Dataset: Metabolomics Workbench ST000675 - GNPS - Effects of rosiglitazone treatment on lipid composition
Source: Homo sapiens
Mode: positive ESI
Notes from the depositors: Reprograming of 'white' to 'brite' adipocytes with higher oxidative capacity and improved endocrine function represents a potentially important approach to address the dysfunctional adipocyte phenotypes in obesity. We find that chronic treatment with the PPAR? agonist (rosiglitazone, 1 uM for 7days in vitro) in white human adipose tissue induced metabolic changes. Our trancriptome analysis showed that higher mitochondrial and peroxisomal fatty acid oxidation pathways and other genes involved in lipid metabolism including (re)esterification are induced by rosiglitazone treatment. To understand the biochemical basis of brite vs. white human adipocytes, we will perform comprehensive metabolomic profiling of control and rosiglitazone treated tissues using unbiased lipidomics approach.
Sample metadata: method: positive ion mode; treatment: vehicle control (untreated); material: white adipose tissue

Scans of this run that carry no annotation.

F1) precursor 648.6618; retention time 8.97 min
262.2549 | 4.25;
266.2819 | 3.05;
282.3153 | 24.83;
300.3222 | 5.26;
442.2941 | 3.45;
536.3548 | 2.09;
630.6060 | 3.72;
630.6460 | 28.37;
646.5754 | 2.46;
648.6605 | 100.00

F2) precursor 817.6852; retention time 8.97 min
277.2149 | 13.02;
521.4534 | 3.79;
523.4689 | 28.20;
533.4073 | 1.71;
549.4863 | 2.00;
560.4643 | 1.75;
561.4466 | 48.54;
589.4778 | 23.41;
799.6996 | 1.69;
817.6828 | 100.00

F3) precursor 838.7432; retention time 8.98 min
521.4540 | 30.25;
523.4695 | 89.94;
547.4695 | 93.75;
549.4855 | 100.00;
551.4995 | 27.95;
575.5001 | 32.89;
577.5147 | 15.78;
803.7076 | 26.42;
821.7178 | 19.49;
838.7382 | 58.74

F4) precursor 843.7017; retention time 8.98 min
179.1429 | 2.45;
277.2156 | 6.82;
547.4702 | 1.08;
549.4838 | 26.83;
561.4479 | 8.33;
575.5021 | 1.47;
587.4630 | 28.12;
589.4798 | 14.59;
615.4936 | 8.91;
843.7010 | 100.00

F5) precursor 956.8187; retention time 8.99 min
88.1137 | 24.51;
601.5153 | 32.22;
627.5339 | 22.58;
639.4957 | 26.45;
641.5120 | 17.01;
821.6600 | 14.54;
903.7379 | 30.97;
905.7559 | 83.69;
921.7479 | 100.00;
938.7736 | 23.19

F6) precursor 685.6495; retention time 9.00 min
411.3463 | 69.87;
412.3501 | 100.00;
439.3777 | 31.67;
440.3811 | 65.09;
467.4091 | 31.20;
468.4125 | 68.75;
496.4432 | 38.92;
523.4700 | 13.90;
524.4743 | 49.37;
552.5051 | 53.37

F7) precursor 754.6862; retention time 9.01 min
88.1141 | 42.26;
481.3853 | 3.44;
495.4379 | 37.28;
523.4695 | 87.65;
551.4984 | 13.33;
577.5175 | 6.90;
737.6211 | 2.59;
754.6775 | 100.00

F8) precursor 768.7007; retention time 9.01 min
102.1286 | 6.93;
155.1078 | 4.82;
467.3727 | 11.56;
495.4013 | 24.21;
551.4978 | 2.75;
577.5176 | 2.04;
579.5300 | 100.00

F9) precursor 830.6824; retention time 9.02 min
519.4374 | 48.93;
521.4523 | 28.01;
547.4694 | 29.89;
573.4833 | 85.16;
574.4876 | 100.00;
575.5013 | 51.21;
599.4987 | 24.63;
601.5153 | 53.74;
812.7128 | 42.97;
813.6519 | 28.42

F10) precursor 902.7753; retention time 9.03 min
575.5022 | 12.58;
577.5159 | 48.17;
585.4842 | 10.91;
587.5021 | 12.81;
601.5145 | 46.24;
603.4743 | 66.44;
605.5096 | 33.79;
629.4742 | 55.74;
867.7360 | 100.00;
885.7122 | 82.83

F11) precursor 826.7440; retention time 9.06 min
509.4553 | 20.02;
523.4777 | 30.76;
535.4696 | 75.41;
537.4860 | 100.00;
549.4840 | 31.78;
551.4966 | 19.00;
563.5053 | 22.12;
791.7057 | 23.75;
809.6177 | 21.03;
809.7112 | 23.80

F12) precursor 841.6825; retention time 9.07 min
523.4681 | 7.69;
524.4735 | 13.26;
549.4851 | 11.17;
550.4876 | 19.20;
551.4975 | 5.40;
552.5048 | 7.39;
578.5172 | 7.33;
806.7212 | 6.20;
824.7372 | 8.59;
841.6865 | 100.00

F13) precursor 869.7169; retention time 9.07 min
277.2157 | 5.62;
538.4858 | 1.90;
575.4987 | 17.79;
577.5080 | 3.38;
578.5086 | 1.64;
587.4603 | 6.81;
589.4769 | 10.78;
613.4777 | 21.56;
615.4926 | 5.27;
869.7162 | 100.00

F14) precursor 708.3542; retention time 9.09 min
409.3302 | 41.91;
411.3417 | 100.00;
435.3501 | 88.55;
437.3631 | 43.34;
463.3718 | 20.15;
521.4567 | 32.07;
547.4561 | 27.38;
575.4850 | 42.11;
575.5073 | 38.91;
640.6088 | 91.79

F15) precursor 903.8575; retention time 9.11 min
577.5157 | 11.91;
578.5198 | 21.56;
602.5184 | 16.67;
603.4762 | 19.31;
604.4725 | 46.80;
606.5120 | 11.98;
629.4744 | 21.53;
630.4772 | 48.58;
868.7394 | 41.56;
886.7142 | 100.00

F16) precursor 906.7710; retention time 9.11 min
573.4850 | 17.54;
577.5150 | 100.00;
589.4796 | 56.74;
599.5002 | 25.17;
615.4940 | 81.93;
853.7221 | 21.69;
855.7372 | 51.46;
871.7327 | 44.87;
888.7593 | 19.54;
906.7673 | 55.18

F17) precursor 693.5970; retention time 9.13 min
265.2569 | 10.63;
411.3484 | 46.78;
422.3730 | 6.81;
437.3659 | 65.19;
439.3858 | 10.42;
465.3924 | 10.72;
549.4916 | 6.66;
577.5181 | 73.05;
676.5995 | 7.39;
693.6044 | 100.00

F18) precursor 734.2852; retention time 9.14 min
435.3571 | 34.53;
437.3588 | 100.00;
461.3636 | 40.61;
463.3924 | 29.68;
489.4060 | 32.54;
519.4311 | 25.14;
523.4586 | 58.91;
549.4792 | 80.66;
551.5043 | 99.61;
717.5918 | 39.41

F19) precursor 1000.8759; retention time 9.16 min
102.1302 | 11.27;
130.1605 | 17.13;
615.4949 | 13.32;
631.4876 | 18.72;
727.4346 | 16.51;
949.7779 | 100.00;
965.7687 | 16.69;
968.7321 | 35.40;
983.7892 | 9.24;
1000.8765 | 88.60

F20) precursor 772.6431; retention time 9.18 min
161.1314 | 6.40;
473.3584 | 11.56;
499.3743 | 19.86;
501.3886 | 12.43;
527.4055 | 15.65;
549.4835 | 100.00;
772.6379 | 88.62

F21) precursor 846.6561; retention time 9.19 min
102.1286 | 43.98;
549.4864 | 16.82;
551.5016 | 39.42;
564.4677 | 20.07;
573.4802 | 24.67;
575.4996 | 25.44;
589.4799 | 56.05;
590.4816 | 100.00;
592.5031 | 17.21;
829.7186 | 40.79

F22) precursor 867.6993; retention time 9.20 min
549.4845 | 56.98;
550.4881 | 93.21;
551.4993 | 19.35;
552.5032 | 31.86;
575.4995 | 52.15;
576.5032 | 100.00;
577.5151 | 31.15;
578.5185 | 60.25;
832.7400 | 43.38;
850.7526 | 28.54

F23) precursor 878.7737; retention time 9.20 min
561.4825 | 19.31;
563.4983 | 29.69;
575.4987 | 12.66;
577.5145 | 19.42;
587.5005 | 31.59;
589.5109 | 22.60;
605.4937 | 13.96;
843.7355 | 61.67;
861.7350 | 13.53;
878.7642 | 100.00

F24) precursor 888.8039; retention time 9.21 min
279.2314 | 9.19;
573.4842 | 10.48;
575.4974 | 93.02;
577.5135 | 11.88;
589.4770 | 74.80;
591.4920 | 78.91;
601.5145 | 34.23;
615.4918 | 100.00;
617.5085 | 41.89;
871.7294 | 58.64

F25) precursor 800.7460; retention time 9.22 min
502.3945 | 19.14;
503.4063 | 40.16;
505.4240 | 16.01;
526.3958 | 23.91;
527.4005 | 28.03;
575.5031 | 16.35;
576.5034 | 39.69;
577.5084 | 100.00;
599.5019 | 28.77;
783.6435 | 20.03

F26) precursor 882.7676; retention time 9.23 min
263.2366 | 2.37;
313.2741 | 3.07;
547.4681 | 3.39;
551.5009 | 61.62;
563.4656 | 2.74;
575.5009 | 38.13;
579.5352 | 4.31;
591.4947 | 31.13;
847.7285 | 3.32;
882.7630 | 100.00

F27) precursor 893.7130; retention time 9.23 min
575.5014 | 34.18;
576.5044 | 58.54;
577.5171 | 26.42;
578.5194 | 45.63;
601.5168 | 37.62;
602.5200 | 77.98;
604.5356 | 20.62;
840.7488 | 9.10;
858.7565 | 100.00;
876.7655 | 17.91

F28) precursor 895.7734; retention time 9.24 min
576.5036 | 29.17;
577.5078 | 45.90;
578.5152 | 45.81;
579.5225 | 31.38;
580.5233 | 25.29;
602.5211 | 24.15;
603.5240 | 50.62;
604.5255 | 45.21;
860.7647 | 100.00;
878.7723 | 16.90

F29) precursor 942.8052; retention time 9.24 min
599.4991 | 5.59;
601.5135 | 7.51;
603.5322 | 9.48;
625.5126 | 14.95;
627.5296 | 8.02;
645.5398 | 5.97;
651.5320 | 5.79;
907.7682 | 87.35;
925.7723 | 10.65;
942.8015 | 100.00

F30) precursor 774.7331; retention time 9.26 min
453.3920 | 94.36;
475.3781 | 40.87;
477.3922 | 64.54;
479.4079 | 37.21;
501.3928 | 68.73;
573.4845 | 100.00;
575.5008 | 60.34;
601.5162 | 45.84;
756.7148 | 80.71;
757.6297 | 56.31

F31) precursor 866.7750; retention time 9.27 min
549.4848 | 67.72;
551.4999 | 59.91;
575.4996 | 100.00;
577.5146 | 84.72;
579.5229 | 4.77;
592.4992 | 8.33;
593.5048 | 14.09;
831.7382 | 26.86;
849.7477 | 17.81;
866.7697 | 40.01

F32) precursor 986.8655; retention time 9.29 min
88.1147 | 5.71;
116.1437 | 14.48;
603.5239 | 1.68;
687.4281 | 2.09;
687.5565 | 1.53;
689.4428 | 1.41;
951.7870 | 2.69;
952.7940 | 4.46;
968.7855 | 3.33;
986.8559 | 100.00

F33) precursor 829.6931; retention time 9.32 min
59.0643 | 5.04;
531.4390 | 2.04;
534.4448 | 2.56;
549.5031 | 1.95;
551.5135 | 3.01;
575.4920 | 3.49;
576.5138 | 3.59;
811.6938 | 3.47;
812.6423 | 12.65;
829.6849 | 100.00

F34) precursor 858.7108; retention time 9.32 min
88.1142 | 20.64;
547.4694 | 89.82;
549.4851 | 19.44;
573.4839 | 11.04;
575.4998 | 55.31;
599.4991 | 44.96;
601.5152 | 100.00;
602.5192 | 67.97;
840.7418 | 27.98;
841.6854 | 29.20

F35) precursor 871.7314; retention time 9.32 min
179.1430 | 2.07;
277.2165 | 13.21;
575.5002 | 1.63;
577.5175 | 34.28;
587.4651 | 1.62;
589.4794 | 29.47;
615.4948 | 51.90;
617.5121 | 1.52;
871.7313 | 100.00

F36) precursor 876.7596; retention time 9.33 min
563.5015 | 29.44;
575.5004 | 11.66;
577.4821 | 45.34;
579.4957 | 11.92;
589.4902 | 15.36;
591.4952 | 16.33;
603.4981 | 50.44;
617.5103 | 24.80;
859.7336 | 28.69;
876.7589 | 100.00

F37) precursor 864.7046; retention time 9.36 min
519.4370 | 2.37;
549.4844 | 31.74;
551.5000 | 21.97;
563.4648 | 3.71;
565.4792 | 40.01;
577.5153 | 31.15;
591.4934 | 100.00;
593.5091 | 19.07;
619.5253 | 17.31;
847.7303 | 18.63

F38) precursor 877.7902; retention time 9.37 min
564.5049 | 27.25;
576.5007 | 18.56;
577.5070 | 100.00;
578.4824 | 80.00;
590.4915 | 27.01;
592.4997 | 19.04;
603.5255 | 74.03;
604.5070 | 76.71;
618.5103 | 27.47;
860.7324 | 73.76

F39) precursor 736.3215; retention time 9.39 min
437.3603 | 53.57;
439.3784 | 65.02;
463.3809 | 100.00;
465.3865 | 34.53;
519.4349 | 61.13;
547.4506 | 37.18;
549.4783 | 87.18;
551.4979 | 52.11;
575.5027 | 95.59;
577.5177 | 53.05

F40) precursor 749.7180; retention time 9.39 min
439.3742 | 34.46;
465.3930 | 57.65;
467.4094 | 67.42;
493.4184 | 66.58;
495.4385 | 31.55;
521.4519 | 98.61;
521.5107 | 44.40;
549.4916 | 52.42;
577.5148 | 66.76;
749.7148 | 100.00

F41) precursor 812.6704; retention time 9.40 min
467.4079 | 24.57;
515.4082 | 3.35;
523.4613 | 2.83;
525.3942 | 4.04;
539.4062 | 10.19;
551.5019 | 3.42;
589.5164 | 12.60;
623.4963 | 7.57;
795.6350 | 5.02;
812.6689 | 100.00

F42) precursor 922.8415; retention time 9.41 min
575.4978 | 21.95;
577.5109 | 23.76;
591.5328 | 45.66;
601.5154 | 28.13;
603.5257 | 41.31;
604.5339 | 70.11;
605.5357 | 96.35;
631.5513 | 22.09;
887.7851 | 100.00;
905.8037 | 27.50

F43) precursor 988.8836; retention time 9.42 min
88.1147 | 5.57;
116.1431 | 25.22;
577.5132 | 5.24;
603.5151 | 2.99;
689.5779 | 2.49;
715.5884 | 3.45;
953.7983 | 4.69;
971.7449 | 4.26;
971.8496 | 2.13;
988.8774 | 100.00

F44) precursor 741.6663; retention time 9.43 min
441.3833 | 10.06;
466.3947 | 11.47;
467.3991 | 21.97;
468.4024 | 15.97;
496.4329 | 9.69;
523.4625 | 11.55;
524.4648 | 11.91;
552.4951 | 10.23;
580.5278 | 10.78;
741.6661 | 100.00

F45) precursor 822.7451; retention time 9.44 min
74.0991 | 4.13;
102.1293 | 40.94;
549.4828 | 5.65;
549.5107 | 3.36;
563.4983 | 19.08;
577.5185 | 7.98;
591.5328 | 5.58;
633.5848 | 3.97;
805.6452 | 4.68;
822.7405 | 100.00

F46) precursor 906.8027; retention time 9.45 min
575.5007 | 11.86;
577.5141 | 37.86;
589.5151 | 53.61;
591.5287 | 48.68;
601.5155 | 46.26;
603.5329 | 22.89;
615.5306 | 34.28;
633.5089 | 12.51;
871.7652 | 100.00;
889.7668 | 17.89

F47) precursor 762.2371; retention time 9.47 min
313.2723 | 17.87;
465.3912 | 29.06;
489.3940 | 100.00;
491.4171 | 22.39;
495.4408 | 70.12;
521.4487 | 30.74;
549.4720 | 47.37;
575.5073 | 80.77;
577.5244 | 31.21;
745.6277 | 45.98

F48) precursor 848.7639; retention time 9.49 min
102.1295 | 34.99;
549.4849 | 2.24;
575.4982 | 5.74;
577.5189 | 5.72;
589.4719 | 2.02;
589.5177 | 6.05;
591.4976 | 3.87;
592.4938 | 6.88;
831.6454 | 2.08;
848.7551 | 100.00

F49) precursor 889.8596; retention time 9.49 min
575.4994 | 25.91;
576.5026 | 46.69;
577.5167 | 23.20;
578.5184 | 40.74;
590.4831 | 34.63;
592.4971 | 22.24;
615.4944 | 37.38;
616.4967 | 84.51;
854.7273 | 25.81;
872.7343 | 100.00

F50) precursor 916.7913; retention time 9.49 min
279.2317 | 3.48;
577.5143 | 5.21;
601.5151 | 25.81;
603.5300 | 56.10;
615.4951 | 12.38;
617.5082 | 100.00;
619.5249 | 33.52;
643.5255 | 5.65;
899.7626 | 33.37;
916.7855 | 59.13

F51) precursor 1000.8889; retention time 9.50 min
102.1294 | 14.18;
701.5778 | 5.24;
703.4096 | 4.20;
853.7199 | 4.50;
875.7197 | 2.95;
965.7813 | 2.37;
965.8142 | 3.87;
983.7775 | 2.30;
983.8284 | 2.76;
1000.8757 | 100.00

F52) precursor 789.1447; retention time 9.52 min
489.3968 | 54.40;
491.4079 | 100.00;
493.4201 | 56.96;
515.4097 | 87.59;
521.4531 | 41.55;
565.5139 | 38.73;
575.5030 | 88.87;
577.5158 | 59.71;
599.4950 | 49.01;
603.5336 | 42.09

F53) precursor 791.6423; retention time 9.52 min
491.4073 | 42.21;
492.4113 | 60.45;
493.4233 | 71.83;
494.4259 | 100.00;
518.4264 | 47.88;
520.4417 | 70.95;
548.4730 | 44.43;
574.4885 | 66.21;
576.5037 | 61.23;
602.5194 | 55.03

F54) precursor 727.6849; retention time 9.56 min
453.3907 | 60.99;
454.3948 | 100.00;
468.4107 | 27.22;
481.4250 | 15.53;
482.4269 | 29.58;
510.4569 | 29.02;
524.4742 | 18.00;
538.4850 | 28.99;
551.4984 | 15.49;
552.5016 | 54.94

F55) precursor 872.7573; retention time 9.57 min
575.5005 | 51.77;
576.5031 | 100.00;
589.4800 | 22.69;
590.4846 | 31.33;
591.4911 | 15.02;
592.4959 | 26.35;
615.4946 | 58.63;
616.4954 | 89.72;
618.5126 | 36.20;
855.7121 | 15.40

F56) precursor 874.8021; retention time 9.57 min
102.1288 | 100.00;
575.5020 | 21.15;
577.5121 | 36.61;
578.5194 | 39.54;
580.5325 | 21.72;
590.4852 | 19.55;
592.4996 | 23.83;
601.5178 | 38.72;
617.5104 | 41.06;
618.5145 | 75.29

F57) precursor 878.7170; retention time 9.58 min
563.5015 | 44.65;
565.5142 | 32.58;
577.5106 | 44.78;
579.4955 | 49.36;
591.5013 | 54.04;
593.5101 | 9.98;
601.5164 | 10.15;
605.5101 | 100.00;
619.5282 | 22.28;
861.7421 | 49.07

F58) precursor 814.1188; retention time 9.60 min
89.1104 | 29.20;
177.1286 | 21.47;
515.4270 | 45.80;
516.5172 | 55.03;
519.4304 | 24.51;
552.4991 | 31.62;
554.4822 | 56.98;
575.4987 | 100.00;
576.5034 | 38.75;
796.7648 | 37.96

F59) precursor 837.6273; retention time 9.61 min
88.1149 | 5.20;
538.4619 | 2.34;
549.4926 | 6.45;
550.4863 | 9.47;
564.4688 | 6.70;
577.5144 | 47.29;
578.5197 | 100.00;
820.7109 | 2.65;
837.6297 | 28.03

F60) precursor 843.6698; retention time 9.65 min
545.4558 | 67.80;
546.4584 | 100.00;
547.4707 | 53.00;
548.4742 | 83.18;
571.4711 | 26.45;
572.4744 | 50.59;
598.4902 | 54.56;
599.5019 | 25.75;
600.5052 | 57.14;
826.6960 | 89.18

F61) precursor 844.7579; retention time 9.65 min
545.4528 | 39.29;
546.4587 | 62.15;
547.4643 | 100.00;
548.4745 | 56.14;
549.4780 | 57.74;
573.4793 | 41.89;
598.4896 | 28.23;
599.4946 | 47.82;
601.5087 | 41.44;
827.7000 | 95.22

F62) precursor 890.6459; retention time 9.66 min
279.2328 | 3.99;
575.4984 | 11.33;
577.5167 | 84.33;
589.4786 | 5.11;
591.4958 | 43.26;
599.4990 | 3.91;
603.5332 | 4.29;
617.5107 | 100.00;
855.7401 | 6.49;
873.7476 | 48.88

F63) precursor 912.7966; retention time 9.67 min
88.1153 | 7.88;
575.5038 | 6.32;
577.5190 | 3.64;
599.5023 | 4.73;
601.5148 | 100.00;
603.5320 | 12.94;
613.4823 | 5.38;
615.4926 | 3.38;
877.7181 | 2.23;
895.7289 | 23.55

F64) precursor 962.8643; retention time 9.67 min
88.1146 | 7.11;
577.5077 | 4.37;
615.4944 | 9.94;
633.5806 | 16.31;
643.5165 | 4.14;
645.5546 | 3.61;
689.4448 | 5.27;
911.8049 | 11.41;
927.8016 | 11.90;
962.8521 | 100.00

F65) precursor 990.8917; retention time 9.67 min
88.1149 | 4.27;
116.1442 | 14.27;
573.4858 | 2.22;
601.5134 | 2.92;
939.8204 | 2.84;
955.8126 | 2.59;
955.8375 | 3.41;
972.8574 | 3.72;
973.8100 | 5.78;
990.8854 | 100.00

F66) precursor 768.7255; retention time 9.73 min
468.4101 | 58.76;
469.4134 | 57.21;
494.4262 | 89.91;
495.4289 | 100.00;
522.4565 | 59.13;
523.4604 | 75.77;
550.4860 | 41.22;
551.4915 | 79.61;
578.5178 | 34.20;
579.5214 | 63.80

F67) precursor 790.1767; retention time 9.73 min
490.5016 | 100.00;
493.4289 | 61.05;
517.4265 | 71.43;
519.4297 | 71.56;
523.4733 | 44.93;
573.4842 | 75.24;
575.4871 | 56.50;
601.5291 | 38.53;
772.7039 | 49.10;
772.7458 | 43.67

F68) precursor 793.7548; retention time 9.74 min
493.4225 | 46.95;
494.4261 | 69.68;
495.4383 | 51.46;
496.4408 | 77.69;
519.4376 | 62.35;
520.4410 | 93.80;
521.4531 | 48.02;
522.4561 | 82.18;
548.4720 | 86.87;
576.5026 | 100.00

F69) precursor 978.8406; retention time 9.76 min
60.0843 | 2.75;
102.1284 | 24.06;
575.4926 | 9.78;
577.5286 | 3.79;
595.4642 | 2.89;
617.5138 | 2.94;
681.3937 | 4.12;
792.6985 | 10.00;
961.6621 | 2.45;
978.8384 | 100.00

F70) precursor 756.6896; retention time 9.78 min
481.4219 | 5.87;
482.4259 | 20.12;
483.4275 | 19.34;
496.4431 | 14.09;
497.4469 | 14.93;
510.4562 | 16.75;
511.4596 | 15.76;
538.4893 | 14.47;
539.4900 | 17.72;
756.6932 | 100.00

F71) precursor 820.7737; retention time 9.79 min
520.4420 | 65.00;
521.4483 | 91.86;
522.4572 | 100.00;
523.4603 | 98.09;
547.4630 | 65.73;
548.4730 | 68.82;
549.4760 | 77.77;
575.4930 | 58.32;
577.5068 | 48.45;
603.5229 | 67.77

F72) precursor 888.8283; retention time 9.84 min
88.1138 | 33.42;
313.2748 | 2.16;
575.5012 | 9.71;
577.5169 | 100.00;
589.4764 | 3.57;
601.5175 | 5.33;
603.5305 | 5.84;
615.4950 | 6.54;
853.7170 | 3.25;
871.7303 | 22.72

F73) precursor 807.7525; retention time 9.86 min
507.4373 | 41.20;
508.4415 | 63.41;
509.4545 | 49.54;
510.4577 | 84.60;
534.4575 | 51.56;
535.4694 | 41.55;
536.4725 | 80.26;
547.4686 | 47.10;
548.4730 | 100.00;
562.4883 | 77.15

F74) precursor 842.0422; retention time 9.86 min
88.1151 | 48.94;
520.4507 | 48.87;
521.4638 | 53.80;
544.5467 | 100.00;
545.4476 | 40.01;
549.4662 | 55.23;
553.5090 | 25.21;
602.5215 | 26.28;
824.7181 | 24.61;
824.7684 | 36.90

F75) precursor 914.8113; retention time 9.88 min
88.1140 | 16.09;
577.5138 | 2.07;
599.4850 | 0.85;
601.5141 | 3.19;
603.5333 | 25.44;
615.4933 | 2.03;
615.5272 | 0.86;
879.7437 | 0.87;
897.7510 | 6.19;
914.8027 | 100.00

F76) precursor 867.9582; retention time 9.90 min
88.1139 | 59.36;
89.1154 | 26.98;
116.1427 | 100.00;
522.4718 | 40.47;
552.5054 | 48.24;
576.5015 | 35.77;
593.5027 | 25.88;
594.5165 | 47.36;
608.5510 | 26.51;
850.7407 | 65.91

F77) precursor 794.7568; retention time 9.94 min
211.2063 | 2.13;
493.4237 | 4.28;
495.4391 | 69.04;
521.4540 | 100.00;
523.4700 | 57.18;
549.4848 | 87.16;
551.5022 | 11.30;
577.5163 | 59.42;
605.5456 | 2.66;
777.6922 | 3.27

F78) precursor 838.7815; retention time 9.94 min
88.1142 | 24.39;
495.4454 | 4.35;
521.4526 | 8.85;
523.4692 | 7.34;
549.4938 | 6.26;
551.4976 | 16.66;
577.5131 | 5.41;
579.5304 | 17.33;
778.7066 | 7.28;
838.7777 | 100.00

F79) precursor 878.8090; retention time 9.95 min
74.1004 | 3.34;
102.1040 | 2.16;
102.1293 | 41.67;
561.4842 | 2.06;
563.4893 | 1.88;
577.5111 | 4.94;
599.4991 | 1.55;
605.5208 | 2.72;
861.7026 | 3.71;
878.8123 | 100.00

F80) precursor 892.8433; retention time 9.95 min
88.1140 | 84.12;
116.1439 | 98.30;
547.4653 | 27.55;
577.5169 | 71.98;
579.5314 | 41.54;
591.4872 | 24.55;
593.5157 | 46.53;
601.5136 | 27.65;
619.5269 | 100.00;
875.7614 | 73.16

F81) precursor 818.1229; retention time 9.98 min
519.4335 | 46.07;
521.4559 | 100.00;
523.4657 | 34.96;
545.4538 | 74.17;
547.4649 | 39.70;
573.4854 | 47.83;
575.5031 | 48.49;
601.5148 | 44.56;
783.6851 | 18.52;
801.6973 | 22.83

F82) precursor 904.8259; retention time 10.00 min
74.1007 | 1.41;
102.1294 | 34.79;
521.4545 | 2.11;
547.4751 | 2.13;
549.4839 | 1.27;
575.5017 | 2.47;
603.5187 | 1.63;
631.4814 | 1.17;
887.6980 | 1.59;
904.8215 | 100.00

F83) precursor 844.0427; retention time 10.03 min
545.4497 | 53.36;
547.4691 | 100.00;
548.4725 | 30.71;
549.4891 | 55.88;
573.4750 | 42.35;
576.5028 | 53.45;
598.4833 | 58.32;
599.5005 | 81.73;
826.6921 | 87.43;
827.7018 | 49.73

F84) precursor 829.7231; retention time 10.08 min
313.2780 | 1.45;
547.4672 | 8.18;
549.4832 | 6.02;
573.4840 | 18.46;
575.5025 | 10.60;
577.5172 | 1.78;
601.5151 | 11.98;
603.5286 | 1.48;
811.7213 | 3.46;
829.7213 | 100.00

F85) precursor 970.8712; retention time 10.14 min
88.1141 | 8.05;
89.1185 | 1.70;
116.1444 | 69.29;
601.5114 | 2.55;
603.5220 | 1.81;
623.5065 | 2.19;
625.5244 | 3.01;
671.4464 | 4.28;
673.4550 | 3.87;
970.8679 | 100.00

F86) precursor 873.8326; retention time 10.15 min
573.4865 | 29.72;
574.4894 | 53.30;
575.5010 | 66.82;
576.5038 | 100.00;
578.5208 | 14.40;
599.5018 | 36.71;
600.5049 | 72.06;
601.5172 | 20.36;
602.5201 | 43.63;
856.7431 | 58.34

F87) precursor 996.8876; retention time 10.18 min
116.1443 | 100.00;
651.5376 | 2.13;
996.8790 | 52.98

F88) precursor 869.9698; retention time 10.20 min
262.2527 | 82.47;
263.2673 | 70.18;
523.4784 | 72.57;
573.4955 | 71.36;
574.4875 | 73.71;
575.5056 | 96.89;
587.4927 | 62.90;
600.4902 | 75.38;
613.6082 | 100.00;
624.4893 | 86.49

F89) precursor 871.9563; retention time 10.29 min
549.4830 | 27.54;
550.4881 | 46.63;
573.4854 | 49.56;
574.4872 | 67.19;
575.4999 | 70.66;
576.5041 | 55.09;
597.4861 | 30.27;
598.4863 | 60.90;
599.5002 | 38.16;
854.7234 | 100.00

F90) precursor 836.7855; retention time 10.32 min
536.4727 | 7.31;
537.4845 | 90.83;
538.4879 | 7.54;
549.4835 | 23.33;
551.4987 | 8.93;
562.4858 | 9.59;
563.4996 | 100.00;
565.5145 | 15.92;
577.5151 | 62.61;
591.5297 | 16.13

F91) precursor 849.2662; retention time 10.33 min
547.4688 | 2.60;
549.4852 | 86.83;
550.4882 | 2.17;
551.5006 | 21.41;
575.5004 | 100.00;
576.5046 | 2.06;
577.5160 | 47.22;
603.5322 | 19.57;
831.7383 | 3.60

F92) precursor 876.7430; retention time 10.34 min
575.5003 | 27.45;
576.5039 | 83.96;
577.5084 | 100.00;
578.5194 | 54.93;
579.5222 | 56.34;
601.5149 | 17.48;
602.5195 | 61.58;
603.5228 | 74.64;
605.5375 | 17.55;
859.7597 | 19.95

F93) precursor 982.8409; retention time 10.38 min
100.1114 | 25.68;
102.1291 | 100.00;
575.4952 | 8.95;
602.5142 | 4.58

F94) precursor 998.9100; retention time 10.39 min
74.0971 | 2.56;
116.1442 | 100.00;
117.1488 | 4.30;
575.5039 | 5.13;
603.5071 | 3.00;
981.6750 | 3.83;
981.8243 | 2.87;
998.8998 | 70.46

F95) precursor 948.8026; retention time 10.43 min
116.1443 | 2.78;
339.2867 | 1.16;
575.4974 | 1.30;
601.5142 | 12.38;
603.5303 | 15.58;
649.5164 | 9.78;
651.5320 | 4.82;
675.5245 | 0.92;
931.7665 | 6.52;
948.7949 | 100.00

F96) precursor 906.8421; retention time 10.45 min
74.0996 | 1.88;
88.1137 | 3.72;
102.1291 | 16.85;
561.5269 | 2.91;
605.5386 | 2.19;
605.5560 | 2.42;
606.5449 | 2.50;
607.5317 | 3.71;
889.7906 | 2.02;
906.8315 | 100.00

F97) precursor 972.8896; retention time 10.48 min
88.1146 | 8.03;
116.1445 | 65.04;
603.5208 | 1.71;
673.4461 | 4.43;
955.6760 | 1.92;
972.8805 | 100.00

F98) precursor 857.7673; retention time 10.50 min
527.4722 | 2.65;
573.4868 | 3.14;
575.4993 | 14.11;
577.5189 | 8.48;
599.5015 | 2.98;
600.5012 | 3.06;
601.5184 | 29.52;
603.5271 | 5.21;
839.7460 | 5.29;
857.7547 | 100.00

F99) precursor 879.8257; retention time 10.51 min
577.5125 | 12.82;
578.5204 | 55.58;
579.5212 | 100.00;
580.5251 | 67.90;
581.5338 | 3.20;
603.5306 | 7.70;
604.5331 | 28.41;
605.5380 | 58.48;
606.5417 | 46.33;
862.7797 | 8.13

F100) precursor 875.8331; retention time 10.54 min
263.2367 | 3.85;
575.4994 | 64.55;
576.5022 | 99.72;
577.5144 | 53.03;
578.5172 | 84.92;
601.5146 | 56.52;
602.5176 | 100.00;
603.5308 | 7.88;
604.5331 | 18.01;
858.7556 | 24.88

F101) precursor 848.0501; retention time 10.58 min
547.4659 | 34.81;
548.4739 | 83.38;
549.4869 | 81.37;
550.4863 | 89.91;
551.5047 | 33.35;
574.4930 | 79.96;
575.4975 | 100.00;
576.5016 | 87.69;
602.5123 | 58.63;
830.7220 | 23.38

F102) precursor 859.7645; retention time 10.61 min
560.5046 | 1.65;
561.5341 | 3.24;
562.5220 | 2.48;
575.4997 | 3.07;
577.5158 | 69.24;
588.5359 | 3.03;
601.5059 | 2.00;
602.5141 | 3.92;
603.5340 | 43.58;
859.7660 | 100.00

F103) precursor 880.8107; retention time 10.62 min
578.5163 | 8.47;
579.5223 | 19.78;
580.5244 | 26.39;
581.5275 | 14.78;
604.5366 | 4.35;
605.5402 | 11.98;
606.5383 | 14.72;
607.5435 | 10.69;
623.4988 | 2.64;
880.8055 | 100.00

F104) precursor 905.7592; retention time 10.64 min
601.5189 | 2.03;
602.5194 | 3.93;
603.5255 | 17.24;
604.5322 | 58.89;
605.5371 | 100.00;
606.5394 | 77.98;
607.5532 | 6.86;
608.5551 | 3.91;
888.7883 | 8.21

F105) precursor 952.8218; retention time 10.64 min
315.2724 | 1.00;
339.2865 | 1.01;
603.5286 | 12.21;
605.5383 | 1.92;
629.5419 | 0.99;
651.5237 | 1.64;
653.5436 | 16.97;
655.5559 | 4.38;
935.7941 | 13.07;
952.8231 | 100.00

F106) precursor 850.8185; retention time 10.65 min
239.2374 | 2.18;
549.4843 | 12.48;
551.4996 | 67.24;
577.5140 | 100.00;
579.5282 | 4.03;
605.5466 | 7.07;
833.7501 | 2.06

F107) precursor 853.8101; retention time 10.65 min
550.4907 | 3.57;
551.4990 | 15.70;
552.5009 | 31.87;
553.5080 | 45.87;
554.5110 | 32.54;
577.5137 | 14.25;
578.5183 | 46.98;
579.5214 | 100.00;
580.5242 | 90.03;
607.5553 | 3.85

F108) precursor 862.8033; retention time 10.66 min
549.4883 | 6.30;
561.4828 | 12.09;
563.5016 | 100.00;
565.5157 | 35.20;
575.5021 | 46.28;
577.5168 | 42.86;
589.5118 | 88.14;
591.5251 | 9.51;
603.5312 | 33.08;
845.7379 | 3.81

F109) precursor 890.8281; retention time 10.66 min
577.5137 | 14.06;
589.5164 | 5.89;
590.5184 | 13.12;
591.5281 | 100.00;
592.5356 | 10.49;
593.5403 | 9.69;
602.5182 | 6.36;
603.5293 | 53.75;
617.5457 | 9.66;
873.7670 | 6.12

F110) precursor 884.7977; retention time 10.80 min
537.5215 | 6.67;
587.5317 | 2.33;
599.4993 | 38.79;
601.5131 | 71.14;
611.5437 | 2.43;
625.5151 | 3.22;
626.5128 | 2.30;
627.5281 | 14.09;
867.7730 | 7.36;
884.7854 | 100.00

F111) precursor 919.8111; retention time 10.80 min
603.5231 | 31.72;
604.5315 | 45.14;
605.5353 | 40.37;
606.5370 | 30.43;
618.5460 | 56.35;
619.5521 | 100.00;
620.5556 | 88.79;
621.5687 | 28.70;
622.5640 | 20.10;
902.8093 | 19.56

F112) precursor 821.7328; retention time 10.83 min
521.4502 | 11.34;
522.4518 | 33.11;
524.4582 | 18.42;
547.4920 | 9.69;
548.4590 | 12.60;
549.5072 | 25.22;
550.4731 | 17.48;
563.5020 | 13.76;
564.5009 | 15.73;
821.7393 | 100.00

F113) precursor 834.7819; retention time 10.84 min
535.5082 | 38.72;
537.5206 | 57.62;
561.5214 | 64.99;
563.5395 | 60.55;
575.4987 | 27.78;
577.5119 | 28.59;
589.5532 | 32.20;
591.5681 | 6.81;
817.7474 | 9.08;
834.7832 | 100.00

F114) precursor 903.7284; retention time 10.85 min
577.5138 | 2.14;
578.5121 | 3.24;
601.5176 | 13.98;
602.5168 | 26.56;
603.5285 | 65.04;
604.5340 | 100.00;
605.5470 | 18.01;
606.5472 | 24.03;
630.5426 | 2.54;
886.7787 | 7.82

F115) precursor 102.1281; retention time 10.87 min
58.0696 | 13.54;
60.0490 | 17.31;
60.0848 | 7.53;
72.0829 | 2.94;
74.0998 | 12.21;
102.1302 | 100.00

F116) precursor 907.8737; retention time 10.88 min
578.5162 | 7.15;
579.5227 | 6.12;
603.5300 | 6.51;
604.5345 | 34.00;
605.5386 | 72.08;
606.5452 | 100.00;
607.5531 | 98.71;
608.5567 | 79.14;
633.5686 | 8.97;
634.5735 | 7.78

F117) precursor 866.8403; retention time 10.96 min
565.5178 | 95.99;
566.5277 | 13.78;
567.5331 | 20.31;
578.5223 | 15.55;
579.5329 | 95.48;
581.5393 | 7.92;
592.5539 | 28.05;
593.5469 | 100.00;
607.5642 | 27.94;
849.7785 | 8.51

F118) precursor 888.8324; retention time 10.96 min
589.5527 | 100.00;
591.5681 | 68.21;
601.5146 | 20.48;
602.5200 | 4.65;
603.5291 | 14.55;
615.5663 | 3.18;
617.5852 | 6.82;
871.8040 | 18.84;
888.8292 | 72.61
